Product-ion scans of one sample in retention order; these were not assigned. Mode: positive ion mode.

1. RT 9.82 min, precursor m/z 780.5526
weak, ≤ 5 %: 91.870, 237.153 | medium, 5–20 %: 118.086, 236.149, 252.144, 498.376, 516.393, 604.529 | strong, > 20 %: 590.513, 780.543

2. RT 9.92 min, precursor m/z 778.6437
medium, 5–20 %: 118.086, 144.103, 482.384, 496.399, 514.412, 587.532 | strong, > 20 %: 236.149, 252.144, 500.393, 778.643

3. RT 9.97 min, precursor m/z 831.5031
medium, 5–20 %: 81.070, 160.076, 255.149, 267.149, 285.159, 311.140, 414.219 | strong, > 20 %: 432.228, 609.307, 627.318

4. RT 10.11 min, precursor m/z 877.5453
weak, ≤ 5 %: 414.219, 583.288, 640.322 | medium, 5–20 %: 81.070, 285.159, 337.155 | strong, > 20 %: 432.228, 609.309, 641.333

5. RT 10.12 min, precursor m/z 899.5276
medium, 5–20 %: 389.146, 432.233, 587.299, 589.274, 607.283, 619.322, 648.298, 899.525 | strong, > 20 %: 454.209, 663.315

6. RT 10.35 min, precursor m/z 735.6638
weak, ≤ 5 %: 113.009, 225.806, 335.392, 474.043, 648.533 | medium, 5–20 %: 394.333, 439.394 | strong, > 20 %: 116.071, 380.316, 735.662

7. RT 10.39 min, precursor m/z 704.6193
medium, 5–20 %: 590.477 | strong, > 20 %: 617.547, 630.579, 704.625

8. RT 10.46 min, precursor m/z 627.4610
medium, 5–20 %: 87.869, 317.209, 373.234 | strong, > 20 %: 97.076, 627.460

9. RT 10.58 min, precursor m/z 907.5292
weak, ≤ 5 %: 553.307 | medium, 5–20 %: 525.223, 629.241 | strong, > 20 %: 553.221

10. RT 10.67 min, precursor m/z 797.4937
weak, ≤ 5 %: 119.086 | medium, 5–20 %: 337.271, 338.276, 575.299 | strong, > 20 %: 549.285, 593.312, 797.498

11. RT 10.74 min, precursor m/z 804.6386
medium, 5–20 %: 144.102, 331.262, 383.827, 412.236, 456.371, 566.404, 658.050 | strong, > 20 %: 236.149, 474.382, 804.637

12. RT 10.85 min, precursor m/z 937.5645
medium, 5–20 %: 297.160, 529.244, 557.241, 585.233, 589.265, 895.562 | strong, > 20 %: 617.260

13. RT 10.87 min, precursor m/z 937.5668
medium, 5–20 %: 297.161, 529.245, 544.229, 557.240, 585.234, 589.261, 895.556 | strong, > 20 %: 617.260

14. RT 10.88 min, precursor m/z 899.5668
medium, 5–20 %: 81.070, 255.149, 267.150, 285.160, 311.139, 414.217, 567.299 | strong, > 20 %: 432.228, 609.308, 627.318

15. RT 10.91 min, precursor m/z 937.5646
weak, ≤ 5 %: 297.160, 602.236 | medium, 5–20 %: 529.249, 544.230, 557.240, 585.234, 589.263, 895.550 | strong, > 20 %: 617.261

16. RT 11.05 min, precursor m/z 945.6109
weak, ≤ 5 %: 285.159 | medium, 5–20 %: 81.070 | strong, > 20 %: 432.228, 609.307, 641.333

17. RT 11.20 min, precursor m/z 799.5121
medium, 5–20 %: 95.085, 507.278, 521.292, 523.307, 549.324 | strong, > 20 %: 551.301, 577.317, 594.321, 595.328, 799.515

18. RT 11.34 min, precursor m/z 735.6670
weak, ≤ 5 %: 103.016, 322.316, 648.529, 728.101 | medium, 5–20 %: 116.070 | strong, > 20 %: 380.316, 735.663

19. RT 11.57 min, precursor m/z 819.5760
weak, ≤ 5 %: 127.150 | medium, 5–20 %: 227.896, 406.398, 537.305, 577.469, 801.566 | strong, > 20 %: 819.575

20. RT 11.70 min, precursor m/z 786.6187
weak, ≤ 5 %: 85.029, 218.903, 634.025 | medium, 5–20 %: 113.060, 417.298, 712.584 | strong, > 20 %: 699.553, 786.621

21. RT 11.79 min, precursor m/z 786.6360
medium, 5–20 %: 417.296, 712.584 | strong, > 20 %: 124.087, 699.553

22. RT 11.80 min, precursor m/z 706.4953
medium, 5–20 %: 383.141, 384.144, 551.327 | strong, > 20 %: 439.203, 440.206, 495.266, 496.269, 552.331, 608.395, 664.457

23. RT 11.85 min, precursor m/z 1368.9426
weak, ≤ 5 %: 230.021, 242.102 | medium, 5–20 %: 383.140, 627.252, 708.009 | strong, > 20 %: 439.204, 495.267, 551.328, 607.392, 663.454

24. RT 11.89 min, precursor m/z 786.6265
weak, ≤ 5 %: 85.028, 113.060 | medium, 5–20 %: 417.297, 712.582 | strong, > 20 %: 124.087, 699.553, 786.622

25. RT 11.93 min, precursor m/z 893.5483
weak, ≤ 5 %: 481.190 | medium, 5–20 %: 482.189, 614.238, 615.244, 893.556 | strong, > 20 %: 539.242

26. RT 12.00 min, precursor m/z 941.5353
medium, 5–20 %: 91.104, 101.066, 467.288, 603.218, 881.521, 930.901 | strong, > 20 %: 527.205, 559.231, 581.242

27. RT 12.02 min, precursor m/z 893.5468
weak, ≤ 5 %: 555.218 | medium, 5–20 %: 481.186, 482.190, 614.237, 893.554 | strong, > 20 %: 539.242, 615.241

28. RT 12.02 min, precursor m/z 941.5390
weak, ≤ 5 %: 663.238, 859.532 | medium, 5–20 %: 559.231, 631.218, 881.512, 941.533 | strong, > 20 %: 527.205, 581.238

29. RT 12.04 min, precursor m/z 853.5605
medium, 5–20 %: 328.276, 411.250, 493.261, 494.266, 535.307 | strong, > 20 %: 537.289, 563.300, 580.301, 581.312, 853.559

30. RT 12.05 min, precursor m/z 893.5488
weak, ≤ 5 %: 893.553 | medium, 5–20 %: 481.187, 482.190, 614.237 | strong, > 20 %: 539.242, 615.242

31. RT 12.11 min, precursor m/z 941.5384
weak, ≤ 5 %: 499.210, 663.242, 859.535 | medium, 5–20 %: 559.233, 603.223, 631.218, 881.522, 941.532 | strong, > 20 %: 527.205, 581.240

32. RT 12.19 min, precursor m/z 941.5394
medium, 5–20 %: 499.207, 530.190, 603.222, 663.244, 859.540 | strong, > 20 %: 527.205, 559.231, 581.241, 881.517, 941.537

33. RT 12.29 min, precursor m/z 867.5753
medium, 5–20 %: 507.277, 521.294, 549.324, 567.337, 800.826 | strong, > 20 %: 551.301, 577.317, 594.319, 595.327, 867.578

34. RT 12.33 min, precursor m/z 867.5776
medium, 5–20 %: 477.263, 521.293, 523.310, 549.322 | strong, > 20 %: 507.275, 551.302, 577.317, 594.320, 595.328, 867.577

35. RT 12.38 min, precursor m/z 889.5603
medium, 5–20 %: 142.044, 178.117, 251.223, 555.307, 610.275, 735.075 | strong, > 20 %: 581.287, 599.298, 617.309, 889.557

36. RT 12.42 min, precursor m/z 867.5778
medium, 5–20 %: 463.248, 507.275, 521.292, 523.307, 549.322 | strong, > 20 %: 551.301, 577.317, 594.320, 595.328, 867.577

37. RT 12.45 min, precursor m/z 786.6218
medium, 5–20 %: 113.059, 417.296, 712.586 | strong, > 20 %: 699.553, 786.621

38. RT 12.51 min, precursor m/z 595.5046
weak, ≤ 5 %: 380.238 | strong, > 20 %: 299.198, 317.209, 595.508

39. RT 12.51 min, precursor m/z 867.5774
medium, 5–20 %: 507.276, 521.293, 523.309, 549.321, 567.333 | strong, > 20 %: 551.301, 577.317, 594.319, 595.328, 867.576

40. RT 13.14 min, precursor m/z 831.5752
medium, 5–20 %: 437.233, 481.224, 503.573, 523.234, 524.235, 788.552 | strong, > 20 %: 479.246, 552.273, 553.278, 831.566

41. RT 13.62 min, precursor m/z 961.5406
weak, ≤ 5 %: 318.003, 381.983, 619.237, 915.548 | medium, 5–20 %: 561.224, 893.548 | strong, > 20 %: 539.242

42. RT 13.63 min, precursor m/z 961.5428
weak, ≤ 5 %: 92.997, 123.906, 340.064, 346.091 | medium, 5–20 %: 433.173, 560.199, 561.223, 893.552 | strong, > 20 %: 539.242

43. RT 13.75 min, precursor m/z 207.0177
weak, ≤ 5 %: 156.991, 165.114 | medium, 5–20 %: 116.972, 165.991, 184.001 | strong, > 20 %: 115.964, 133.975

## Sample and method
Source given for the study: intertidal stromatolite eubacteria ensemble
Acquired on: Q Exactive
Preparation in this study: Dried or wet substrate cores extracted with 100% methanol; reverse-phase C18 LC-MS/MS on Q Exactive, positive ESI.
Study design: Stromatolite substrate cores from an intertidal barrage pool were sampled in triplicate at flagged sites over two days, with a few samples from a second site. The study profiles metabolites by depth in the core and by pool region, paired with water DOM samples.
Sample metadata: material: stromatolite substrate core; method: C18 reverse phase, positive ESI, Q Exactive; setting: Lower of pool; extract: methanol (100%); time: day 2; core depth: top
Data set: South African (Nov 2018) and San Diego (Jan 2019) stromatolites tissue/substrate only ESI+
